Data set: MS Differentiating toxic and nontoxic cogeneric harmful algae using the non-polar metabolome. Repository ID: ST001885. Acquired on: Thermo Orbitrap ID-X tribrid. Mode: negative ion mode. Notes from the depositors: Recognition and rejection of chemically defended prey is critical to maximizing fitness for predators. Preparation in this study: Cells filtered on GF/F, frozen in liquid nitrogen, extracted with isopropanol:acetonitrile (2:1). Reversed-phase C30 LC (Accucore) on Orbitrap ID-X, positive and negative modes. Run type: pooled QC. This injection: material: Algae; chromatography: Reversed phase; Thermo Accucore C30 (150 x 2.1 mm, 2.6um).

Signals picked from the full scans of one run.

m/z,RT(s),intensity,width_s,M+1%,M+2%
770.498,222,5.1e5,3,37,-
958.611,222,5.1e5,6,57,24
411.221,222,3.0e5,3,-,-
823.569,222,2.4e5,6,77,-
607.530,222,2.2e5,7,38,-
1361.919,222,2.2e5,3,85,-
758.498,222,2.1e5,4,47,-
649.577,222,2.0e5,9,-,-
913.498,222,1.9e5,4,68,-
981.487,222,1.9e5,6,75,-
664.516,222,1.7e5,8,54,-
806.498,222,1.7e5,5,45,-
811.498,222,1.6e5,4,-,-
665.572,222,1.3e5,7,-,-
749.630,222,1.2e5,9,46,-
482.430,222,1.1e5,7,-,-
299.099,223,3.6e5,9,-,-
686.500,223,3.2e5,5,54,-
845.542,223,3.1e5,4,46,-
686.477,223,3.0e5,5,36,-
451.416,223,2.1e5,7,-,-
579.499,223,1.9e5,7,38,-
863.601,223,1.8e5,5,61,-
679.588,223,1.7e5,10,66,-
720.448,223,1.5e5,4,-,-
311.296,223,1.1e5,4,-,-
1239.652,223,3.8e5,4,72,26
746.506,223,2.9e5,4,43,-
621.546,223,2.7e5,9,50,-
159.975,223,1.8e5,7,-,-
695.526,223,1.6e5,4,57,-
902.637,223,1.4e5,9,48,-
968.684,223,1.3e5,6,-,-
677.572,223,1.2e5,10,-,-
273.017,223,1.2e5,6,-,-
969.509,223,1.2e5,4,-,-
345.104,224,2.0e5,9,-,-
1101.252,224,1.5e5,4,90,84
815.453,224,1.2e5,4,-,-
1161.635,224,1.2e5,4,76,-
509.458,224,1.2e5,9,-,-
715.500,225,3.1e5,3,33,-
816.519,225,3.0e5,4,46,-
507.443,225,2.8e5,5,45,-
291.008,225,1.6e5,10,-,-
1043.560,225,1.5e5,4,-,-
649.614,225,1.5e5,8,-,-
1009.611,225,1.2e5,3,60,-
794.506,225,4.8e5,5,29,-
842.579,225,4.0e5,5,56,-
521.495,225,3.9e5,12,36,-
789.516,225,3.3e5,4,62,-
688.516,225,2.9e5,3,41,-
933.539,225,2.2e5,6,61,-
1044.564,225,1.6e5,3,-,-
647.537,225,1.6e5,5,54,-
433.012,225,1.2e5,8,-,-
455.014,225,1.2e5,14,-,-
907.635,225,1.2e5,3,-,-
387.026,225,1.1e5,16,-,-
259.002,225,1.1e5,15,-,-
861.499,225,1.1e5,4,62,-
419.032,225,1.1e5,12,-,-
748.498,226,3.5e5,3,38,-
439.416,226,2.7e5,10,37,-
765.516,226,2.4e5,4,44,-
794.488,226,2.3e5,2,-,-
693.471,226,2.0e5,4,-,-
963.549,226,2.0e5,6,83,-
887.514,226,1.8e5,3,58,-
815.532,226,1.7e5,4,50,84
670.482,226,1.6e5,3,-,-
687.472,226,1.4e5,4,-,-
709.526,226,1.3e5,4,-,-
830.497,226,1.1e5,3,-,-
882.610,226,1.1e5,4,-,-
635.453,226,4.3e5,4,41,-
698.469,226,2.4e5,3,-,-
1027.583,226,2.2e5,2,48,-
630.474,226,2.2e5,2,30,-
453.432,226,1.3e5,4,-,-
495.443,226,1.2e5,9,-,-
830.535,226,1.1e5,4,-,-
634.505,226,1.1e5,3,-,-
905.544,227,3.5e5,4,58,20
655.458,227,2.9e5,2,-,-
916.535,227,2.8e5,3,-,-
607.567,227,2.6e5,3,44,-
649.468,227,2.2e5,4,40,-
880.599,227,3.5e5,14,-,-
1759.192,227,1.3e5,2,127,97
1455.055,228,1.6e5,2,103,64
913.586,228,4.3e5,9,-,-
667.469,228,1.1e5,3,-,-
1897.247,229,1.2e5,4,109,72
784.573,230,1.8e5,4,49,31
173.435,230,1.6e5,7,-,-
1519.087,230,1.9e5,4,98,47
785.564,230,1.6e5,3,-,-
716.487,231,1.4e5,5,-,-
837.652,231,1.3e5,5,-,-
851.624,231,1.3e5,5,-,-
879.595,232,7.0e5,8,-,-
1607.172,232,5.6e5,6,89,43
846.529,232,3.1e5,6,39,-
784.560,232,2.2e5,6,-,-
1544.161,232,1.9e5,3,99,47
881.602,232,1.2e5,6,-,-
914.589,232,1.2e5,9,-,-
1014.236,232,2.3e5,7,-,-
784.574,232,1.8e5,3,-,-
837.568,233,1.4e5,7,-,-
912.582,233,7.1e5,10,-,-
591.416,234,1.1e5,3,-,-
972.627,235,5.3e5,4,63,20
688.516,235,4.4e5,3,47,-
1543.083,235,3.0e5,3,92,44
1365.950,235,2.8e5,3,80,-
551.506,235,2.0e5,3,-,-
521.459,235,1.8e5,4,34,-
649.468,235,1.6e5,3,39,-
1015.234,235,1.3e5,5,50,-
639.495,235,1.1e5,4,-,-
772.558,235,4.9e5,4,41,-
550.449,235,4.5e5,4,42,-
748.484,235,4.4e5,3,-,-
671.510,235,4.0e5,6,42,-
623.562,235,3.7e5,4,42,-
585.328,235,3.7e5,4,29,-
765.483,235,2.8e5,4,-,-
635.562,235,2.7e5,3,43,-
481.427,235,2.5e5,3,24,-
670.453,235,1.8e5,9,-,-
313.079,235,1.7e5,6,-,-
621.546,235,1.6e5,9,-,-
631.334,235,1.5e5,3,-,-
605.551,235,1.5e5,9,-,-
700.477,235,1.3e5,4,41,-
819.451,235,1.3e5,3,58,-
745.511,235,1.2e5,3,-,-
875.562,235,1.1e5,4,73,-
1043.561,236,3.6e5,3,78,29
586.484,236,2.7e5,3,50,-
649.577,236,2.4e5,9,-,-
811.475,236,1.9e5,4,48,-
736.493,236,1.4e5,5,49,-
577.520,236,1.3e5,3,-,-
770.579,236,1.2e5,3,-,-
762.529,236,7.0e5,6,49,-
697.501,236,3.8e5,6,49,-
1013.514,236,3.4e5,6,94,33
1615.128,236,2.8e5,3,76,55
622.460,236,1.8e5,3,-,-
669.450,237,3.6e5,9,-,-
1560.027,237,2.4e5,4,116,64
771.521,237,1.8e5,6,-,-
862.626,237,1.7e5,4,52,-
638.500,237,1.3e5,4,-,-
1433.002,237,2.3e5,3,92,44
851.508,237,2.1e5,4,68,-
1655.059,237,1.1e5,3,-,-
915.457,238,2.2e5,3,45,-
871.558,238,1.9e5,4,53,-
674.476,238,1.8e5,4,-,-
929.525,238,1.7e5,3,-,-
1780.147,238,1.5e5,3,110,-
1123.664,238,1.4e5,5,69,-
996.658,238,3.1e5,5,93,31
745.541,238,2.2e5,4,46,-
850.561,238,1.9e5,3,52,-
977.601,238,1.9e5,6,66,-
1567.092,238,1.7e5,3,93,60
597.452,239,2.1e5,4,37,-
1040.902,239,2.1e5,3,65,-
772.513,239,2.0e5,5,59,-
231.932,239,1.4e5,15,-,-
717.495,240,5.0e5,4,51,-
1239.972,240,3.9e5,3,94,29
715.500,240,2.9e5,5,45,-
651.484,240,1.7e5,3,-,-
1001.565,240,1.7e5,9,83,-
383.353,240,1.7e5,4,-,-
876.576,240,1.7e5,5,66,-
679.588,240,1.6e5,4,-,-
786.529,240,1.4e5,4,50,-
635.536,240,1.4e5,3,-,-
705.531,240,1.2e5,6,-,-
697.526,240,1.1e5,6,48,-
909.580,240,5.0e5,4,56,23
501.396,240,5.0e5,4,33,-
712.492,240,2.9e5,4,45,-
1066.918,240,1.8e5,4,72,-
883.848,240,1.7e5,3,77,-
864.546,240,1.6e5,4,43,-
750.552,240,1.1e5,4,-,-
985.519,241,6.1e5,4,71,23
725.481,241,3.5e5,4,40,-
1173.714,241,3.4e5,4,63,28
486.428,241,1.8e5,3,-,-
784.574,241,1.6e5,4,42,-
790.561,241,1.6e5,5,57,-
159.975,241,1.5e5,4,-,-
700.492,241,1.3e5,5,-,-
623.536,241,1.2e5,6,-,-
593.551,241,1.1e5,6,-,-
835.569,241,2.9e5,6,43,-
1054.917,241,2.6e5,3,51,20
911.482,241,2.2e5,4,71,-
912.582,241,1.9e5,5,-,-
655.515,241,1.9e5,6,-,-
537.426,241,1.9e5,5,-,-
949.570,241,1.8e5,4,53,-
638.581,241,1.6e5,4,-,-
914.598,241,1.4e5,2,-,-
971.555,242,3.4e5,4,69,-
1093.241,242,3.1e5,2,53,57
648.453,242,2.3e5,4,-,-
699.465,242,2.3e5,5,43,-
166.040,242,1.5e5,4,-,-
705.542,242,1.2e5,3,68,-
388.097,242,1.1e5,4,-,-
695.619,242,1.0e5,12,-,-
1080.933,242,4.0e5,3,64,-
314.078,242,3.3e5,4,-,-
668.493,242,2.3e5,3,37,-
850.536,242,1.9e5,4,-,-
173.435,242,1.7e5,15,-,-
1015.225,242,1.7e5,6,87,-
223.029,243,4.8e5,4,-,-
816.576,243,3.1e5,4,46,-
889.578,243,2.6e5,4,69,-
1017.223,243,2.1e5,5,65,50
1041.545,243,2.1e5,11,84,-
297.047,243,1.2e5,5,-,-
970.527,243,1.2e5,7,-,-
969.524,243,1.1e5,7,-,-
1644.187,243,1.1e5,4,-,-
387.097,243,4.7e5,4,-,-
1139.231,243,2.0e5,3,98,-
173.436,243,1.9e5,6,-,-
240.060,243,1.7e5,4,-,-
389.094,243,1.3e5,4,-,-
876.551,244,2.8e5,5,-,-
1616.112,244,2.2e5,3,87,54
1451.015,244,1.2e5,4,100,-
798.574,245,4.0e5,5,48,-
561.419,245,1.3e5,6,-,-
1684.112,245,1.1e5,3,109,-
1030.523,245,1.2e5,4,50,-
1221.784,245,1.2e5,2,80,-
797.516,246,3.3e5,4,21,-
1593.112,246,2.8e5,4,103,78
651.593,246,2.1e5,6,-,-
1015.529,246,1.9e5,3,100,-
1610.018,246,1.6e5,4,92,52
649.483,246,1.3e5,5,-,-
882.559,246,1.3e5,3,61,-
877.555,246,1.3e5,6,-,-
1381.006,246,1.1e5,3,71,-
619.567,246,5.3e5,7,41,-
925.621,246,1.3e5,3,52,-
847.604,246,1.1e5,7,-,-
1155.930,246,1.1e5,3,112,-
1417.981,247,3.7e5,3,99,58
653.511,247,2.9e5,4,46,-
902.567,247,2.7e5,6,51,-
873.537,247,2.4e5,5,58,-
675.484,247,2.3e5,7,48,-
649.577,247,2.1e5,6,-,-
521.459,247,2.0e5,6,-,-
929.490,247,1.6e5,4,33,-
661.468,247,1.6e5,3,-,-
1531.086,247,1.5e5,3,73,-
622.586,247,1.4e5,7,-,-
495.454,247,4.7e5,4,33,-
971.503,247,3.4e5,4,76,21
199.805,247,2.5e5,5,-,-
745.526,247,2.0e5,7,65,-
693.604,247,1.4e5,13,-,-
1250.956,247,1.2e5,3,57,-
679.588,247,1.2e5,6,-,-
197.808,248,5.2e5,5,-,-
195.811,248,3.8e5,5,-,-
714.531,248,3.2e5,4,56,-
721.460,248,1.8e5,4,70,42
991.581,248,1.6e5,5,43,-
705.604,248,1.1e5,3,-,-
586.484,248,3.9e5,4,44,-
607.567,248,3.8e5,20,52,-
759.518,248,3.5e5,8,-,-
637.577,248,3.0e5,19,-,-
663.593,248,2.6e5,6,-,-
845.467,248,2.2e5,8,54,-
751.496,248,1.8e5,4,-,-
170.833,248,1.6e5,3,-,-
516.428,248,1.5e5,4,-,-
509.459,248,1.3e5,4,43,-
705.640,248,1.3e5,5,-,-
172.830,248,1.2e5,3,-,-
623.598,248,1.1e5,12,-,-
1059.592,248,1.1e5,4,89,-
1034.525,249,5.9e5,4,76,17
1571.056,249,3.2e5,3,86,49
622.460,249,2.1e5,3,-,-
702.531,249,1.9e5,4,46,-
887.517,249,1.7e5,5,58,-
323.013,249,1.2e5,21,-,-
890.525,250,4.2e5,4,58,-
825.546,250,3.2e5,4,15,16
889.549,250,2.8e5,6,64,-
858.610,250,2.8e5,5,67,-
762.508,250,2.2e5,3,-,-
812.509,250,2.1e5,4,55,27
776.532,250,2.0e5,4,54,-
1600.078,250,1.8e5,3,83,72
1597.069,250,1.5e5,3,112,73
746.467,250,1.3e5,3,59,-
703.486,250,1.2e5,7,-,-
845.545,251,3.2e5,5,48,-
936.515,251,2.6e5,3,47,-
700.477,251,1.5e5,3,-,-
825.494,251,3.5e5,4,50,-
341.004,251,1.5e5,30,-,-
779.504,252,6.3e5,3,35,-
701.488,252,2.0e5,5,54,-
1175.271,252,1.5e5,3,96,86
847.558,252,3.6e5,6,66,18
870.610,252,2.9e5,4,49,-
861.560,252,1.7e5,7,-,-
800.545,252,1.3e5,3,-,-
645.450,252,1.2e5,11,41,-
838.569,253,5.0e5,4,44,-
878.561,253,4.1e5,4,47,14
961.611,253,1.9e5,4,75,-
662.476,253,1.5e5,4,40,-
804.509,253,1.3e5,4,-,-
870.593,253,1.8e5,4,52,-
813.490,253,1.1e5,3,69,-
734.467,254,3.4e5,4,48,-
764.568,254,1.5e5,3,-,-
758.519,254,1.5e5,3,-,-
574.483,254,6.4e5,3,39,-
580.539,254,4.7e5,7,-,-
724.573,254,4.0e5,4,38,-
535.474,254,3.6e5,6,31,-
610.460,254,3.2e5,4,44,40
621.582,254,3.0e5,8,-,-
700.484,254,1.9e5,3,-,-
767.531,254,1.8e5,6,46,-
593.515,254,1.4e5,4,-,-
908.611,254,1.3e5,4,61,-
743.532,254,1.3e5,5,45,-
677.609,255,5.6e5,12,-,-
527.412,255,4.4e5,6,-,-
495.443,255,3.6e5,6,39,-
623.536,255,3.5e5,4,43,-
917.544,255,2.9e5,4,58,-
727.515,255,2.9e5,5,54,-
528.415,255,2.7e5,3,-,-
945.577,255,2.6e5,4,55,-
495.454,255,2.3e5,4,25,-
1015.529,255,2.3e5,4,86,39
711.484,255,1.5e5,5,35,-
1001.565,255,1.4e5,5,74,-
673.449,255,1.3e5,4,-,-
657.473,255,1.2e5,3,-,-
847.614,255,1.2e5,3,-,-
493.463,255,1.2e5,4,-,-
790.514,255,1.1e5,3,-,-
631.458,255,1.1e5,3,-,-
724.479,255,1.1e5,5,-,-
691.661,255,1.1e5,7,-,-
779.604,255,1.1e5,5,58,-
832.616,256,6.4e5,4,47,17
697.460,256,4.4e5,4,49,27
674.468,256,3.2e5,5,-,-
383.353,256,2.1e5,11,34,-
969.524,256,1.8e5,4,76,-
758.579,256,1.7e5,4,32,-
465.432,256,1.7e5,4,-,-
248.961,256,1.2e5,4,-,-
933.517,256,1.2e5,4,-,-
1369.981,256,5.3e5,4,91,46
787.514,256,5.2e5,4,-,-
821.467,256,4.1e5,5,51,-
911.520,256,2.7e5,4,56,-
760.513,256,2.6e5,4,43,-
563.540,257,6.5e5,5,37,-
1029.596,257,5.8e5,5,74,24
714.493,257,2.7e5,4,35,-
1044.563,257,2.6e5,3,-,-
949.620,257,2.0e5,11,60,-
1397.974,257,1.8e5,4,73,-
789.511,257,1.6e5,4,-,-
1057.576,257,3.8e5,5,76,-
600.499,257,2.7e5,7,52,-
633.582,257,2.4e5,6,54,-
819.484,257,2.2e5,4,45,-
999.534,257,2.0e5,5,72,-
565.556,257,1.6e5,6,45,-
